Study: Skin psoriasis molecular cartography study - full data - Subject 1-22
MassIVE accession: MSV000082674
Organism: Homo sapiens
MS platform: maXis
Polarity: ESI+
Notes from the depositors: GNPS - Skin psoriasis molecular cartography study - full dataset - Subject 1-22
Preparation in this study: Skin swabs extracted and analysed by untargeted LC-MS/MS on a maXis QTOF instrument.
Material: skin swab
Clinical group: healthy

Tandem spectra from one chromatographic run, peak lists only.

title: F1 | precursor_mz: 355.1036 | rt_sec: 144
                    m/e  Relative intensity (%)
               163.0387                     100
               164.0420                      19
               175.0830                       9
               195.0930                      14
               216.0294                       8
               251.0807                       8
               265.0792                      10
               278.1358                       9
               353.0429                       8
               353.3406                       9

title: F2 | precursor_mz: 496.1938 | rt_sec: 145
                    m/e  Relative intensity (%)
                97.0973                      15
               123.0517                      17
               133.0509                      15
               153.0589                      13
               163.0403                      13
               185.0803                     100
               186.0820                      13
               194.0602                      11
               209.0862                      13
               227.0902                      17
               233.0225                      12
               235.0958                      13
               241.0669                      11
               251.0580                      13
               251.1112                      10
               253.1062                      10
               263.0920                      16
               281.1020                      20
               301.1367                      12
               317.1194                      21
               347.1259                      23
               348.1370                       9
               360.0028                      12
               383.0925                      11
               391.2005                      22
               415.0806                      10
               480.1626                       8
               494.2163                       9

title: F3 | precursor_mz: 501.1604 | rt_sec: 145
                    m/e  Relative intensity (%)
               125.0299                       8
               197.0569                       8
               210.0840                      13
               311.1864                       9
               317.0722                      11
               373.0812                       7
               462.2519                       7
               468.1881                       7
               471.9129                       6
               478.9230                       7
               501.1587                     100

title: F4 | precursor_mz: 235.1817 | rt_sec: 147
                    m/e  Relative intensity (%)
                86.0794                      31
                86.0989                      81
               113.0608                      22
               159.0937                      36
               174.1357                      25
               176.1254                      21
               193.1642                      29
               217.1048                      17
               232.7883                       6
               235.1831                     100

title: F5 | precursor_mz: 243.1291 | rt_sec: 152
                    m/e  Relative intensity (%)
               101.0192                      11
               123.0800                      20
               175.0415                      34
               193.0072                      25
               197.1286                      65
               198.9995                      29
               207.1333                      24
               225.0533                      20
               225.1026                      13
               225.1589                      28
               241.1450                      22
               243.1321                     100

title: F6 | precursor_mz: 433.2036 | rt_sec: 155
                    m/e  Relative intensity (%)
               220.1010                       7
               224.0247                       5
               237.1107                       7
               241.0781                       7
               263.0689                      11
               266.7723                       5
               284.0631                       8
               327.0446                       6
               327.1226                       4
               331.1204                       9
               332.2232                       6
               356.0457                       5
               373.1352                       4
               373.3425                       6
               388.8486                       6
               397.2310                       6
               431.1820                       9
               433.2068                     100

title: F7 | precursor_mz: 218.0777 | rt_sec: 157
                    m/e  Relative intensity (%)
               101.0584                       5
               147.0011                       5
               175.9783                       7
               177.0348                       9
               190.1035                      11
               218.0771                     100

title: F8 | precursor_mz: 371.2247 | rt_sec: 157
                    m/e  Relative intensity (%)
                89.0610                     100
               133.0846                      82
               159.0783                      53
               211.0701                      32
               214.1553                      39
               215.0659                      62
               221.1436                      40
               245.0383                      26
               268.1234                      52
               332.0932                      30
               353.1223                      51
               353.2125                      28

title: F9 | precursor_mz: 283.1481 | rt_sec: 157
                    m/e  Relative intensity (%)
               123.0886                      47
               128.0708                      74
               160.1152                      52
               167.0325                      59
               167.1454                      59
               177.1158                     100
               185.1071                      57
               190.0564                      79
               223.1385                      53
               225.1127                      65
               231.0944                      96
               247.1340                      16
               247.2442                      67
               250.1151                      64
               264.1202                      47
               265.2557                      47
               277.9731                      74

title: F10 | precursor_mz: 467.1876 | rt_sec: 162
                    m/e  Relative intensity (%)
               123.1199                      13
               177.0580                       9
               183.1405                      11
               211.0599                      11
               240.0730                      11
               281.1326                       6
               287.1208                       6
               307.1529                      12
               326.9811                      10
               338.1763                       8
               340.3119                       3
               351.0470                       6
               384.9282                       6
               398.9424                      12
               399.2236                       7
               447.2044                       7
               467.1931                     100

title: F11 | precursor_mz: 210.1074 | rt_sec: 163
                    m/e  Relative intensity (%)
                99.0451                      33
               159.0359                      10
               167.1420                      12
               168.0757                      26
               181.0887                      16
               204.9721                      18
               207.0110                      24
               210.1113                     100

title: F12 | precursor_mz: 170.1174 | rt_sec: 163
                    m/e  Relative intensity (%)
               109.0647                      18
               125.0966                      19
               133.0780                      12
               135.0803                      14
               142.1222                      20
               152.0043                      19
               153.0951                      14
               154.1034                       8
               170.1158                     100

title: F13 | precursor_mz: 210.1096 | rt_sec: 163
                    m/e  Relative intensity (%)
               114.9550                      18
               171.0155                      16
               175.1008                      14
               181.9566                       9
               191.1459                      29
               210.1129                     100

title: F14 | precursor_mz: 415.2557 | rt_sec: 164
                    m/e  Relative intensity (%)
               133.0866                      36
               175.0971                      19
               221.1358                      14
               237.0285                      12
               274.0802                       7
               298.0191                       7
               328.2032                      12
               329.1084                       3
               331.2105                       6
               357.0208                       6
               413.2154                      13
               415.2585                     100

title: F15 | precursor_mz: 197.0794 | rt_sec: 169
                    m/e  Relative intensity (%)
               113.9607                      14
               179.1021                      14
               180.1305                       8
               197.0800                     100

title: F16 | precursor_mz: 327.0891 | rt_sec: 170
                    m/e  Relative intensity (%)
               119.0506                       9
               141.0560                       8
               147.0390                       6
               163.0354                       3
               164.0484                       4
               165.0474                      11
               166.0480                       4
               168.0674                       5
               175.0388                      45
               177.0462                       4
               180.0638                       9
               185.1177                       6
               186.0418                       6
               186.1713                       4
               187.1160                       8
               189.0520                       7
               205.0476                       6
               257.0806                       9
               265.1071                       4
               267.2670                       8
               281.8945                       8
               285.2779                      12
               301.0957                       4
               306.9405                       4
               307.1339                       5
               309.1937                       5
               310.1177                       7
               327.0869                     100

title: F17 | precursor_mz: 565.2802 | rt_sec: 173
                    m/e  Relative intensity (%)
               176.0620                       7
               184.0929                      10
               199.0328                      10
               203.0566                      10
               219.0681                       6
               267.1543                      18
               311.0524                      11
               313.1590                      11
               319.1124                       8
               337.0573                       9
               360.1340                      11
               368.9814                       6
               373.1857                      10
               379.0368                       6
               396.7309                       8
               436.9770                      11
               563.1705                      22
               563.2061                      32
               565.2809                     100

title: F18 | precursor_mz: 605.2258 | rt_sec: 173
                    m/e  Relative intensity (%)
               215.0691                       4
               227.1119                       3
               249.1316                       4
               267.1252                       6
               269.1392                       3
               273.0604                       4
               283.1147                       2
               291.1145                       3
               312.1628                       4
               342.2439                       2
               344.0562                       3
               367.1176                       3
               397.1199                       1
               399.1891                       1
               415.1190                       1
               444.0926                       2
               445.8452                       2
               467.1144                       2
               477.1086                       4
               495.1682                       1
               509.1235                       2
               590.2000                       2
               602.2541                       2
               603.1638                       2
               605.2206                     100

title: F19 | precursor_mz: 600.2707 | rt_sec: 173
                    m/e  Relative intensity (%)
               162.0941                       2
               167.0653                       2
               188.0856                       2
               231.0943                       2
               249.1112                     100
               250.1151                      11
               251.1246                       6
               267.1206                      48
               268.1241                       9
               269.1251                       6
               373.1500                       2
               457.9777                       2
               462.1306                       2

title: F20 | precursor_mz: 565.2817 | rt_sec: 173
                    m/e  Relative intensity (%)
               151.0700                       4
               161.0138                       3
               170.0558                       7
               197.0803                       7
               261.1459                       5
               291.0702                       8
               295.1836                       5
               297.0945                       5
               314.1371                       4
               323.1452                       5
               330.9547                       4
               337.1243                       5
               343.1132                       4
               353.1596                       4
               488.0023                       4
               501.1933                       4
               521.0565                       5
               563.0938                       2
               565.2827                     100

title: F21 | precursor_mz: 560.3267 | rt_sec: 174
                    m/e  Relative intensity (%)
                89.0613                      15
                99.0419                      23
               111.0468                      19
               155.0692                      29
               170.9977                      20
               181.0448                      13
               195.1346                      20
               198.1133                      19
               261.1363                      18
               283.1100                      24
               305.1571                      14
               313.0914                      12
               331.1439                      11
               338.7784                      16
               347.1417                      18
               361.1573                       8
               363.9258                      16
               375.9990                      14
               388.1330                      10
               403.1992                      13
               489.1351                      10
               499.2256                      19
               499.2920                      15
               543.3042                     100
               544.2924                      16
               544.3442                      17
               546.3097                      12
               560.3254                      89

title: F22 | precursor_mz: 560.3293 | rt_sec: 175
                    m/e  Relative intensity (%)
               125.0612                      25
               155.0693                      37
               181.0508                     100
               195.1234                      31
               199.0612                      23
               221.1322                      32
               243.1162                      31
               248.0896                      18
               269.9327                      25
               271.1246                      32
               277.1879                      22
               287.1498                      17
               310.0756                      23
               319.1287                      30
               325.0898                      20
               342.0964                      19
               343.1153                      39
               361.1221                      20
               371.1199                      49
               389.1232                      27
               433.1056                      19
               459.2356                      16
               461.0043                      25
               499.2816                      19
               543.2961                      99
               544.3011                      32
               545.2990                      27
               548.5124                      24

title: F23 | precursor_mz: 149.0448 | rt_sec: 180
                    m/e  Relative intensity (%)
                93.0681                      18
               133.0117                      11
               149.0430                     100

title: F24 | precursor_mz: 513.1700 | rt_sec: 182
                    m/e  Relative intensity (%)
               137.0596                      17
               160.9908                      19
               181.0495                     100
               191.0652                      18
               193.0120                      14
               193.0630                      16
               199.0502                      14
               215.0665                       5
               241.0681                      12
               271.1107                      12
               297.0975                       9
               313.1186                      11
               320.1846                      18
               343.1021                      41
               344.1157                      13
               382.1922                      18
               388.8819                      14
               411.1484                      10
               427.8756                      14
               453.2228                       7
               475.2838                      14
               499.1330                       4

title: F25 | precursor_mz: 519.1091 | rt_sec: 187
                    m/e  Relative intensity (%)
                85.0275                      17
               207.1037                       8
               216.9621                      13
               224.8145                       4
               282.1160                      10
               302.0787                      14
               307.1002                      10
               326.8952                       5
               329.0211                      11
               359.1399                       5
               369.1049                      11
               372.0339                       9
               420.0523                      16
               467.0845                       6
               483.2653                      10
               501.1061                      11
               507.4946                       3
               519.1152                     100

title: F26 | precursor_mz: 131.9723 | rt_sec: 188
                    m/e  Relative intensity (%)
                86.0984                     100

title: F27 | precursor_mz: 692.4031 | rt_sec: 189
                    m/e  Relative intensity (%)
                87.0439                      15
               111.0430                      28
               133.0861                      24
               155.0687                      14
               181.0421                      16
               221.1334                      14
               239.1428                      12
               243.1226                      12
               332.1160                       9
               350.1947                       8
               357.9298                      11
               371.1324                      12
               371.8929                      11
               381.1859                      12
               404.1112                      10
               415.1733                      13
               424.9741                       7
               475.0342                       6
               476.1756                      11
               494.0093                      16
               505.8960                       9
               511.1365                      14
               539.1039                       4
               622.0217                       8
               650.9994                       8
               675.3693                      32
               676.3777                      17
               692.4021                     100

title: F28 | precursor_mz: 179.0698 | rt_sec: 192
                    m/e  Relative intensity (%)
               147.0407                      13
               156.9818                      11
               161.0593                      17
               179.0720                     100

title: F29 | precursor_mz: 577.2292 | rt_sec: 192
                    m/e  Relative intensity (%)
               155.0492                       9
               161.0577                      11
               219.0659                       6
               244.0782                      13
               279.1277                      12
               297.8983                       6
               305.8160                       4
               337.1559                       7
               407.0905                      10
               415.1429                       7
               419.1391                       3
               433.1582                       9
               436.8935                       7
               455.3029                      10
               479.0552                       7
               505.1223                      10
               519.0363                       8
               534.2148                       5
               575.2946                       6
               577.2248                     100

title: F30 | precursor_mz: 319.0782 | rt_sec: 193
                    m/e  Relative intensity (%)
               148.0454                      16
               165.0135                      24
               167.0306                     100
               179.0310                      21
               206.1308                      23
               231.0817                      29
               237.0220                      23
               240.9718                      17
               259.0729                      11
               270.0051                       9
               278.8517                      21
               283.1644                      20
               300.9523                      22
               301.0999                      23
               319.0761                      90

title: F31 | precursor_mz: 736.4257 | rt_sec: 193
                    m/e  Relative intensity (%)
               156.0273                      11
               173.0770                      10
               243.1288                      10
               259.1137                      15
               281.0464                       7
               309.1264                      13
               314.1640                      13
               337.0163                      10
               377.1632                      13
               377.2112                      10
               387.1022                       9
               394.1621                      16
               401.1870                      12
               422.1823                      10
               425.0906                      12
               431.1270                      12
               438.0631                       9
               451.2357                      15
               533.1124                      10
               569.0527                      12
               603.2148                       9
               660.2859                       8
               681.1594                      12
               698.2777                       8
               717.2111                       9
               719.4169                      15
               722.4182                      10
               736.4337                     100

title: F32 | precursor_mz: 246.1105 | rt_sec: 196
                    m/e  Relative intensity (%)
               113.0591                      11
               116.0492                       9
               127.1172                       3
               162.9709                       5
               163.0295                       8
               198.0548                      13
               211.1274                      10
               246.1104                     100

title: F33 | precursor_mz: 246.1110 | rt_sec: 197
                    m/e  Relative intensity (%)
               183.1043                      12
               193.1198                       9
               205.0138                      12
               205.0800                      11
               246.1115                     100

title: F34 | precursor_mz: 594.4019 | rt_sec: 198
                    m/e  Relative intensity (%)
               161.0933                      12
               163.1443                       9
               180.0816                      11
               235.0927                      15
               250.1228                       7
               255.2094                      23
               257.0765                      11
               298.1334                      15
               313.0843                      10
               329.0652                       8
               343.9815                       8
               395.0331                       7
               395.0650                       7
               396.3295                      10
               431.1077                       7
               435.2913                      16
               449.1180                       8
               465.1367                       8
               509.1051                       8
               519.3428                       7
               519.9876                       7
               575.3265                       8
               576.3959                     100
               577.3914                      60
               592.3469                      10
               592.3813                       8
               592.8964                       8
               594.3940                      59

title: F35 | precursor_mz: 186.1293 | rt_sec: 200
                    m/e  Relative intensity (%)
               127.0921                      23
               127.1108                       6
               145.1037                       6
               146.1012                       8
               163.1140                     100
               164.1153                       6
               167.1038                       6
               169.1356                       2
               180.0192                       7
               181.1229                       9
               181.9450                       4
               181.9810                      10
               182.1244                       7
               186.1301                      40

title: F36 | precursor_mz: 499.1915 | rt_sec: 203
                    m/e  Relative intensity (%)
                90.0606                       8
               147.0463                      14
               151.0987                      12
               155.0711                      21
               165.0748                      11
               167.0718                      10
               177.1142                       9
               205.0109                       9
               221.1325                       8
               233.0107                      14
               247.0581                      11
               264.1413                       9
               266.0801                      14
               306.1317                       9
               307.0800                       7
               327.1969                      10
               332.1239                      15
               339.1785                       7
               349.1505                       8
               390.1378                       7
               434.8411                       5
               435.9762                       6
               440.2290                       9
               447.1953                       6
               449.1560                      14
               479.2506                       7
               497.2560                       9
               499.1924                     100

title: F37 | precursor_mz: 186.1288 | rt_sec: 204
                    m/e  Relative intensity (%)
                99.0591                      14
               107.0539                      11
               127.0963                      27
               163.1144                     100
               163.8802                       7
               164.1176                      30
               164.1404                      12
               167.1038                       6
               181.1224                      22
               186.1297                      45

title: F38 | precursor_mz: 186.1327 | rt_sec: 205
                    m/e  Relative intensity (%)
                80.0187                       3
               103.0567                      20
               153.0548                       5
               162.0899                      10
               163.1125                      72
               167.0821                      20
               167.1064                       8
               181.1219                      10
               181.9525                       3
               186.1335                     100

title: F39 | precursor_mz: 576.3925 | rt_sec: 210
                    m/e  Relative intensity (%)
               145.1015                       3
               151.1497                       4
               159.1157                       3
               161.1292                       7
               173.1290                       3
               177.1622                       2
               181.0788                       3
               207.0618                       4
               208.0501                       3
               221.1484                       4
               229.0527                       2
               232.1659                       2
               247.1325                       4
               255.2103                      14
               256.2075                       3
               276.2040                       3
               279.1306                       4
               285.1524                       4
               287.1964                       3
               297.9247                       2
               368.3289                       3
               397.3512                       3
               414.3516                       3
               432.0983                       2
               435.2698                       3
               452.2405                       3
               479.2493                       3
               576.3885                     100

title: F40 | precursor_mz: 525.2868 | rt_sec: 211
                    m/e  Relative intensity (%)
                81.0697                      22
                89.0611                      26
               133.0470                      26
               161.1357                      28
               163.0622                      67
               168.1345                      24
               191.0481                      29
               218.0874                      19
               245.1138                      20
               253.0080                      22
               267.1277                      21
               289.0917                      21
               295.1014                     100
               296.0896                      20
               299.1546                      20
               302.1167                      27
               303.2546                      29
               325.1121                      34
               332.0099                      26
               394.9234                      19
               403.1100                      21
               414.3412                      88
               429.9026                      25
               433.2253                      19
               443.0307                      20
               457.1743                      21
               457.2148                      22
               481.1973                      20

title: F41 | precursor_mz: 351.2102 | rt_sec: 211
                    m/e  Relative intensity (%)
               125.0602                     100
               137.0563                      49
               162.0024                      99
               175.1318                      42
               183.0209                      39
               195.1005                      84
               226.1061                      65
               250.9095                      43
               252.1249                      61
               269.0085                      54
               278.2034                      86
               290.8848                      80
               293.1265                      89
               295.2092                     100
               320.9129                      65
               333.1192                      80
               333.2142                      72
               349.1645                      66
               349.1955                      69

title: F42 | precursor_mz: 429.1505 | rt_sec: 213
                    m/e  Relative intensity (%)
                89.0563                      29
               113.0573                      25
               160.9956                      24
               177.1060                      19
               192.0684                      28
               199.1736                      26
               215.1369                      24
               232.0794                      27
               234.0876                     100
               235.0881                      26
               236.0964                      17
               252.1303                      28
               255.0726                      18
               255.1118                      23
               258.0664                      36
               278.8891                      22
               284.0601                      21
               329.0666                      19
               335.1418                      19
               336.2154                      18
               367.0506                      23
               391.2523                      18
               393.2268                      17
               408.9147                      22
               409.2230                      23
               413.3707                      17
               427.1328                      47
               427.2131                      25

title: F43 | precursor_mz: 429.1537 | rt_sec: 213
                    m/e  Relative intensity (%)
                90.0660                      20
               120.0784                      35
               160.9441                      15
               165.0552                      19
               175.1353                      12
               177.1131                      20
               223.0677                      24
               234.0869                      35
               235.0861                      15
               253.0773                      15
               253.0989                      15
               259.0521                      13
               261.1297                      11
               278.1721                      11
               283.1638                      11
               303.0758                      17
               305.1392                       9
               321.1283                      13
               351.2249                      14
               354.2316                      25
               371.9598                      12
               382.1415                      19
               391.1796                      10
               406.9118                      15
               415.1994                      11
               427.1292                      33
               427.1591                      17
               429.1590                     100

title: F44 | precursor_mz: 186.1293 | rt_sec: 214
                    m/e  Relative intensity (%)
                93.0357                      12
                99.0476                       9
                99.0595                       8
               105.9378                      11
               119.9731                       9
               123.0817                      10
               162.8893                       4
               163.1127                      86
               164.0672                       6
               164.1161                      23
               181.1247                      29
               182.1266                       7
               186.1300                     100

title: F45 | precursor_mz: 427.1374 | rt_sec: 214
                    m/e  Relative intensity (%)
               115.0786                       8
               133.0856                      25
               177.1040                       6
               184.0700                       7
               195.0495                       8
               201.1145                       8
               224.0928                       6
               227.1208                      10
               230.0525                      12
               234.0963                      10
               247.1310                       8
               283.1546                       8
               289.1720                       8
               312.1195                       8
               320.9371                       5
               321.1486                       6
               329.0972                       5
               364.1790                       6
               367.2203                       6
               369.1032                       8
               385.2011                       7
               393.1993                       5
               398.0491                       5
               406.0390                       8
               407.1701                       7
               424.1969                      10
               425.2551                      15
               427.1347                     100

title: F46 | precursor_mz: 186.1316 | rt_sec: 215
                    m/e  Relative intensity (%)
                99.0594                       4
               125.0269                       9
               125.0612                      14
               127.0950                       8
               137.9881                      14
               143.9589                      14
               145.1027                      18
               163.0203                       4
               163.1132                     100
               164.1183                      23
               181.1285                      22
               182.1300                      12
               186.1301                      59

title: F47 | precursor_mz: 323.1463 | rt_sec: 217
                    m/e  Relative intensity (%)
               153.8908                       3
               197.0759                       2
               235.1310                       3
               286.8775                       3
               301.8930                       8
               321.1741                      10
               323.1482                     100

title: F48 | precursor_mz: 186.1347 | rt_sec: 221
                    m/e  Relative intensity (%)
                93.0364                      18
               112.9764                      11
               116.0021                      10
               117.9775                      17
               123.1215                      16
               135.0870                      14
               145.1079                      37
               146.1067                      12
               163.1129                     100
               164.1176                      16
               166.0708                       6
               167.1065                      20
               181.1248                      46
               181.9545                      13
               182.1208                      24
               183.1236                      12
               186.1318                      99

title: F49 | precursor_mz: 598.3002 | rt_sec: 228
                    m/e  Relative intensity (%)
               101.0615                      16
               173.0744                      13
               181.0794                      13
               184.0735                     100
               191.0649                      11
               209.1661                      22
               215.1773                      16
               217.1197                      19
               219.1203                      15
               235.0311                      20
               240.1559                      12
               241.0973                      18
               252.0990                      13
               283.1758                      11
               293.0715                      12
               330.1093                      19
               356.9750                      13
               374.2157                      16
               389.1273                      15
               395.0733                      12
               473.1682                      14
               527.3848                      12
               542.2606                      13
               553.6501                      13
               582.3654                      13
               595.1774                      14
               595.3608                      15
               598.2990                      58

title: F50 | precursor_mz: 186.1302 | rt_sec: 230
                    m/e  Relative intensity (%)
                75.0293                       4
                77.0085                       6
                85.0507                       5
                99.0618                      15
               107.0546                       6
               121.0685                       5
               127.0927                       7
               163.1167                     100
               164.1184                       7
               181.1250                      34
               181.9481                       5
               186.1320                      80

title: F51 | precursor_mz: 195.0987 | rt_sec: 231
                    m/e  Relative intensity (%)
               161.0624                      20
               195.0993                     100
